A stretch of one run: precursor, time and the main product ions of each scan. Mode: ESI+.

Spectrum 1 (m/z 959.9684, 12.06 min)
strong (>30%): 959.966
medium (5-30%): 613.719 673.847 695.171 746.635 774.043 825.610 835.599 891.649 895.114 902.621 920.836 950.118
weak (<5%): 330.790 521.569 698.104 781.530 924.593

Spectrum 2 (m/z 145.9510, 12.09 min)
strong (>30%): 106.963 115.969 124.974 133.982 142.986
medium (5-30%): 88.952 97.956 97.990 115.002 116.936 125.958 125.977 130.005 134.899 134.944 135.950
weak (<5%): 126.852

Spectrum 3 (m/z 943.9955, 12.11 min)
strong (>30%): 943.982
medium (5-30%): 308.290 338.340 520.807 524.284 612.193 696.246 708.657 714.816 763.640 798.656 829.426 866.166 871.106 872.204 875.667 876.214 927.910

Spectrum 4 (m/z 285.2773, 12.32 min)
strong (>30%): 182.061 184.117 186.944 191.942 196.937 204.101 231.085 233.889 248.240 249.078 251.914 257.934 258.907 260.912 261.937 269.910 273.936 285.278

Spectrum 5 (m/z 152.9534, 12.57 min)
strong (>30%): 110.975 116.937 130.999 134.942 152.954
medium (5-30%): 106.990 118.968 121.059 125.991 126.065 127.965 131.034 133.977 135.941 139.009 140.021 151.015

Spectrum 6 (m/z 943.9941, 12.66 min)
strong (>30%): 135.008 173.962 657.226 786.702 798.660 924.646 940.635 942.038 943.996
medium (5-30%): 651.432 777.986 926.322

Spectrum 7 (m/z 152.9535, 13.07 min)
strong (>30%): 130.999 134.941 152.954
medium (5-30%): 64.999 93.065 97.000 108.046 109.050 116.927 116.934 128.017 134.067 140.992 143.004 150.988

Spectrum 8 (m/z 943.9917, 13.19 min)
strong (>30%): 943.987
medium (5-30%): 278.879 616.084 634.747 735.720 743.296 772.223 854.273 863.924 891.042 893.222 908.578 941.751
weak (<5%): 307.769 548.901

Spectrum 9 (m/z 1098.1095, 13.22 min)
strong (>30%): 160.075 177.101
medium (5-30%): 50.004 123.900 132.158 143.066 159.917 160.105 161.079 165.863 177.015 178.110 237.050 922.034 944.023 944.982 945.954 1046.028

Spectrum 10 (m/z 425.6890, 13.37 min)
strong (>30%): 160.093 310.970 321.895 334.867 338.885 341.404 350.856 355.220 357.923 372.154 384.870 398.847 401.858 403.854 405.890 416.673 417.165 424.142

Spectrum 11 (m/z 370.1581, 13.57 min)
strong (>30%): 179.159 325.654 332.393 335.890 336.869 354.884 370.154
medium (5-30%): 199.065 202.035 285.852 288.096 296.934 303.120 326.924 337.894 338.066 347.153 355.393

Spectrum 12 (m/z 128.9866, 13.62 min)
strong (>30%): 96.511 106.501 127.060
medium (5-30%): 122.032

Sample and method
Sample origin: Mus musculus
Acquired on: maXis
Material: serum
Data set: Autism MIA mouse model 20140808
